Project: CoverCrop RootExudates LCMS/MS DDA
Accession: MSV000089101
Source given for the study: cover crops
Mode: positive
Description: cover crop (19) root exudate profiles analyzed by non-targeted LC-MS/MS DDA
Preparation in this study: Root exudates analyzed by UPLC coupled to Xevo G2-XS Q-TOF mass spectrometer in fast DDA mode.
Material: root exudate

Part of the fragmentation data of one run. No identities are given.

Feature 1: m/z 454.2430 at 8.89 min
- Strong [over 50%]: 230.1273	454.2461
- Medium [15 to 50%]: 95.0864	147.1165	153.9826	161.0427	167.0804	184.1190	207.1853	222.0880	229.0632	248.1058	261.1371	269.1095	274.1696	285.1392	303.9911	312.1522	320.2751	321.0882	335.0062	341.1392	358.1880	372.2522	373.1778	380.1805	381.1651	393.2785	414.1604	426.1783	436.0052	436.2317

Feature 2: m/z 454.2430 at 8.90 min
- Strong [over 50%]: 197.0179	229.1670	269.1408	285.1179	285.7673	359.1745	369.2997	372.1919	437.2236
- Medium [15 to 50%]: 79.0173	134.0681	139.0779	205.1402	215.0986	243.0991	246.1459	246.1840	250.9980	256.1702	263.1611	270.1562	299.1743	309.1520	310.8956	317.2291	322.1133	324.8992	329.1353	368.1896	369.1768	391.3047	391.3189	413.2620	426.1994	437.2534	437.3560

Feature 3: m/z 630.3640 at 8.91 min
- Strong [over 50%]: 242.1568	283.1770	286.8857	302.9795	306.2029	318.9267	361.1428	367.1460	374.2935	401.9710	403.2918	405.2156	500.3447	549.0796	572.1859
- Medium [15 to 50%]: 158.0257	188.1038	209.0172	219.1114	273.1414	273.2041	287.1505	315.0864	362.0868	377.1846	421.0961	466.3105	478.0981	485.2706	497.2450	525.1405	564.1932	593.3090	593.6433	595.1929	613.3083

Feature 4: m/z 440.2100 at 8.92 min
- Strong [over 50%]: 248.1272	317.1040
- Medium [15 to 50%]: 107.0857	112.1012	125.1011	127.1088	152.9856	155.0487	189.0574	189.0990	191.1140	221.0454	233.0820	237.1192	249.1553	249.1898	265.1707	267.1083	268.1441	281.1797	285.1010	294.1987	295.1959	302.0934	303.1692	342.1680	353.1629	356.1933	357.1516	358.1538	358.6921	359.0403	367.0857	382.6598	412.2888	423.3369

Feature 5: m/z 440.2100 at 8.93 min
- Strong [over 50%]: 315.1824	356.8575	357.1439	358.1596	399.2151	399.2536
- Medium [15 to 50%]: 121.0995	133.9281	138.0572	143.1235	176.9701	191.1381	207.1778	218.0866	222.0296	224.0923	249.1431	253.1469	261.2495	266.2480	294.8332	295.2087	309.1819	310.1348	311.2348	315.1162	318.0886	321.1951	325.2071	340.8938	341.1014	359.1772	378.2814	381.1844	383.1172	384.1918

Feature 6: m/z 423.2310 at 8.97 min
- Strong [over 50%]: 126.0469	137.0945	154.9964	167.0392	194.1020	194.1153	271.0778	271.1718	277.2024	293.1312	308.2557	317.1915	331.2281	337.1997	341.2504	377.3046	381.1829	382.1805	383.1988
- Medium [15 to 50%]: 123.1219	133.0915	175.0495	197.9583	223.1310	223.1539	251.1608	280.0735	295.1617	299.1613	300.8481	318.1403	341.1797	342.1083	363.1752	363.2455	383.2231

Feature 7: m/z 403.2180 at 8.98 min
- Strong [over 50%]: 255.2246	281.1479	283.1642	385.2467
- Medium [15 to 50%]: 108.0504	120.9807	121.1083	122.1041	143.0831	154.0807	221.1322	236.0722	243.1382	248.1560	289.1139	295.2695	321.1814	323.2076	362.2399	363.0644	385.2249
- Weak [up to 15%]: 108.0874	109.1027	147.1212	149.1332	194.0820	233.1616	235.1272	287.1615	321.0523	321.1336	332.2874	358.2713	359.2563	386.2745	386.9340

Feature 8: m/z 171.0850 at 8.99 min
- Strong [over 50%]: 141.0719
- Medium [15 to 50%]: 89.9463	128.0578	142.0784	167.0797
- Weak [up to 15%]: 60.9846	83.0862	84.0447	88.9540	91.0518	117.0548	127.0576	128.0698	129.0681	135.0352	154.0875	155.0796	155.0932	156.0905	156.1105	157.0836

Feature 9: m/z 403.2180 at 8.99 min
- Strong [over 50%]: 100.1114	206.9464	262.2003	363.2135	385.2425
- Medium [15 to 50%]: 98.9835	136.1212	187.1089	193.1574	202.1000	205.1186	213.9977	233.1544	237.1528	244.0806	246.0566	259.2599	261.1515	265.1715	272.1933	275.1095	275.1649	279.8178	281.1393	284.2668	303.7894	305.2719	322.9688	346.1915	358.2879	362.2256	363.1135	363.1992	375.1922	395.6821

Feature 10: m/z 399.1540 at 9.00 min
- Strong [over 50%]: 283.2647
- Medium [15 to 50%]: 358.1546
- Weak [up to 15%]: 100.0709	105.0691	121.0954	131.9583	142.1539	144.9947	153.0595	164.9276	171.1150	198.0994	204.0080	208.0437	226.1023	239.1353	267.0516	276.9077	287.9461	296.2846	296.2962	297.1836	297.2923	299.1167	317.1766	321.2352	339.2434	348.2549	359.1542	359.1687	359.1792	363.2943	381.2172	381.2403	386.1310

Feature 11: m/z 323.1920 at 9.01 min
- Strong [over 50%]: 137.0592
- Medium [15 to 50%]: 138.0633
- Weak [up to 15%]: 67.0568	77.0365	81.0746	91.0617	95.0827	99.0477	104.9706	109.0653	109.0722	109.1063	111.0260	116.0578	117.0656	119.0843	121.0669	127.0882	131.0848	137.0984	143.0894	144.0998	161.0479	161.1055	175.1137	175.1536	177.1010	182.1379	185.0948	185.1352	189.1604	200.1177	203.1826	230.2084	237.0785	306.2209

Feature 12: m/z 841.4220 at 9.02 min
- Strong [over 50%]: 841.4243
- Weak [up to 15%]: 346.2336	383.1606	397.1472	439.2087	487.1293	582.3154	586.1365	594.1043	642.1762	689.0846	699.9028	712.3101	717.9995	723.1142	728.1093	750.1031	759.2531	768.8937	773.0914	774.8793	783.3820	822.5695	833.8099

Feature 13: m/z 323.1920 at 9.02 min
- Strong [over 50%]: 137.0605
- Medium [15 to 50%]: 143.0856
- Weak [up to 15%]: 81.0683	95.0986	105.0925	111.0452	121.1063	123.1157	126.9714	138.0675	139.0079	139.1174	143.0939	144.0877	144.0944	147.0855	147.1222	151.0755	157.1075	163.1148	165.0607	175.1103	178.1730	182.1068	193.0593	194.9921	200.1218	205.0220	213.1329	221.1965	233.1616	249.1828	263.9932	282.2805	305.1120	305.2188

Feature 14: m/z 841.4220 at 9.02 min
- Strong [over 50%]: 841.4130
- Weak [up to 15%]: 283.1824	424.2866	451.0674	461.1146	475.2205	532.0991	561.1177	613.3222	630.7104	633.2056	673.3497	697.3265	709.9413	719.3524	759.2389	761.4157	796.1085	798.3947	818.4283	824.9144	832.4390

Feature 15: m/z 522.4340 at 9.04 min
- Strong [over 50%]: 142.0851	207.0775	257.2024	362.0021	363.2673	437.1705	437.2060	441.0555
- Medium [15 to 50%]: 83.0554	146.0968	153.0050	155.0399	158.9620	159.9980	182.9733	204.1052	210.1621	237.1094	238.1287	250.0739	254.0390	257.1896	336.0868	338.1876	359.2166	386.1620	403.0808	437.3117	441.1467	458.3499	467.1856	477.3700	478.0880	481.2959	481.3298	486.3034

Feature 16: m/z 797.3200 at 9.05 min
- Strong [over 50%]: 797.3168
- Weak [up to 15%]: 133.0853	187.0838	231.1672	283.1801	285.7030	320.1823	367.1545	381.0938	430.2200	431.2037	456.2219	486.2733	502.2091	505.2644	516.2002	526.1915	529.6880	531.2675	532.1292	537.2631	547.2827	595.2260	613.6846	623.1856	625.2602	642.8318	758.2965	759.4105	759.5320	769.3920	789.4053

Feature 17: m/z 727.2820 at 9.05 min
- Strong [over 50%]: 383.1261
- Medium [15 to 50%]: 727.2739
- Weak [up to 15%]: 167.0823	198.1796	216.1051	253.1419	259.1455	300.1629	319.2244	337.1361	362.1259	367.1500	367.1657	367.1767	370.1515	383.1000	383.1499	384.1085	384.1308	385.1360	438.2093	465.2130	487.7323	548.2532	566.3403	592.9443	600.7950	607.4033	613.0250	645.0044	656.8748	671.3054	681.2579	683.3125	686.3217	710.3890

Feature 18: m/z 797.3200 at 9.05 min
- Strong [over 50%]: 797.3220
- Medium [15 to 50%]: 446.3729
- Weak [up to 15%]: 205.0949	251.0449	369.1533	383.1260	439.2751	451.2226	456.3227	457.7465	461.2961	464.1633	464.1994	488.2458	533.1423	539.1760	612.3237	625.2396	636.8593	663.9970	673.0399	699.8036	706.4199	712.2921	732.0345	749.0967	757.0784	767.0839

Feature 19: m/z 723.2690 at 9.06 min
- Strong [over 50%]: 361.1469	683.3363	723.2592
- Medium [15 to 50%]: 322.2337	331.0497	367.1813	369.1415	379.1464	419.1057	515.1307	538.6939	560.4212	562.4483	608.2812	641.0115	641.3643	655.2714	656.2473	683.2978	684.3077	688.2495	705.3730
- Weak [up to 15%]: 223.1371	228.0523	266.1245	381.1818	427.8356	441.1982	458.1451	509.1963	551.7454	579.3263	638.2775	681.4999	682.9508	711.9344

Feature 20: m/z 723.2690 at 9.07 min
- Strong [over 50%]: 361.1405
- Medium [15 to 50%]: 288.1200	349.1719	381.1838	633.2922	663.4455	683.3264	723.2712
- Weak [up to 15%]: 87.0439	89.0555	128.0667	137.0665	142.0567	144.0736	174.0155	231.1361	237.1493	319.2154	346.9361	357.1264	369.2405	369.9243	378.1087	403.2599	441.1225	467.1878	481.2084	484.2528	488.3528	550.7751	600.1085	659.3338	679.1351	679.3500	705.3730

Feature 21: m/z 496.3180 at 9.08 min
- Strong [over 50%]: 184.0744
- Weak [up to 15%]: 87.0966	106.0466	166.0549	167.1060	185.0743	223.0892	237.1137	249.1274	263.1130	267.2099	359.2013	367.1544	368.1588	382.1224	394.1911	397.2356	408.3157	412.2631	414.1251	438.3451	438.9438	439.2347	440.2205	455.3258	456.2966	463.2325	480.2020

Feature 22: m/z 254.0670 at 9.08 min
- Strong [over 50%]: 171.1083	176.9993
- Medium [15 to 50%]: 69.0669	77.0380	93.0723	95.0175	95.0558	109.0649	118.0750	126.0415	132.0981	142.0811	143.0831	144.0938	145.1032	151.0118	166.1516	168.1744	169.0795	171.0504	171.0827	172.0839	173.0811	174.0925	181.0879	196.1164	197.1330	209.1331	212.2417	212.2578	213.0682	214.0609	217.0634	226.1576	234.0916	252.0894

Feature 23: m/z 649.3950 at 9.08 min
- Strong [over 50%]: 172.0762	342.2433	383.2064	388.0165	443.3667	504.2234	516.7938	521.7602	549.3498	605.2496	631.3891	632.3009
- Medium [15 to 50%]: 166.0870	208.0467	274.1003	313.6698	321.1465	345.1505	348.1950	361.1386	398.2232	438.1601	467.4118	480.8598	568.4113	609.2805	624.2792

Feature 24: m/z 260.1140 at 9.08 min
- Strong [over 50%]: 245.1197
- Medium [15 to 50%]: 115.0563	118.9191	143.0953	178.9715	245.1344	258.1291
- Weak [up to 15%]: 82.0151	95.0475	95.0780	105.0691	122.0585	122.0924	128.0632	133.1010	139.0747	145.0966	151.0311	151.0378	157.0562	158.1058	165.0730	175.0781	178.9568	179.0316	191.1098	202.0719	216.0939	219.1151	228.1068	239.2255	246.0948	246.1228

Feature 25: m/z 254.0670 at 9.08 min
- Strong [over 50%]: 85.0620	115.0585	127.0590	128.0609	142.0838	143.0863	156.0575	211.1052	213.1262	239.0748
- Medium [15 to 50%]: 92.0574	100.0525	103.0551	109.0645	110.0553	131.0558	131.0889	142.0771	147.0790	148.0223	154.9794	157.0990	159.0652	165.0231	171.0798	172.0673	179.0945	181.0659	193.0911	198.1234	211.1380	226.1726	236.1360	254.0695

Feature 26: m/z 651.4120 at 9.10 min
- Strong [over 50%]: 71.0848	125.9394	149.9565	236.0460	277.2161	349.1742	360.2222	385.1497	395.9938	429.2068	496.9240	499.2047	507.9461	509.1026	528.9454	553.0731	553.2896	559.9863	589.8213	596.3195	616.1976

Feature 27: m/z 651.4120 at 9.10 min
- Strong [over 50%]: 87.0412	143.1100	329.1347	330.1476	337.3035	350.1802	365.1258	412.0772	475.0664	477.2478	497.5786	514.1530	518.2765	550.2923	607.7891	623.3030
- Medium [15 to 50%]: 159.1195	307.8815	357.1551	373.1243	459.7328	484.3369	570.0095

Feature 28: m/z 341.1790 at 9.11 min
- Strong [over 50%]: 301.0867
- Medium [15 to 50%]: 99.0414	102.0942	112.1021	132.0751	135.1174	136.0814	137.1249	139.1143	160.0172	170.1491	173.0486	173.1279	178.1322	188.0787	195.1198	211.1402	213.0880	218.1170	239.1198	242.0542	246.2395	253.1207	255.1307	282.1866	299.1811	299.2158	301.0721	301.1421	323.2045	339.1159

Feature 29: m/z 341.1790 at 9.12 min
- Strong [over 50%]: 149.1421	159.0140	204.1020	211.9518	341.1801
- Medium [15 to 50%]: 121.0160	121.0621	140.9211	141.1260	170.1077	173.0194	174.9724	179.1057	189.1279	193.1235	214.9771	217.1170	219.1314	224.0742	227.1189	233.1260	235.1421	237.1644	241.1076	249.1820	257.0964	263.1613	267.0965	269.0974	269.1502	271.1335	277.1035	300.2241	301.0823	301.2415	302.2099

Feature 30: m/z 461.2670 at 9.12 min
- Strong [over 50%]: 209.9396	226.1997	255.1154	379.1187
- Medium [15 to 50%]: 111.0859	127.9870	129.0668	151.0107	178.9171	185.1302	186.1248	198.1802	217.0807	220.1492	223.1006	224.1634	247.1314	265.1033	265.1815	266.1075	284.2279	287.1941	293.1510	295.2781	318.2397	329.1339	333.1002	336.3193	373.1911	375.2878	375.3098	377.2463	402.2341	421.2405	439.2049	444.3510
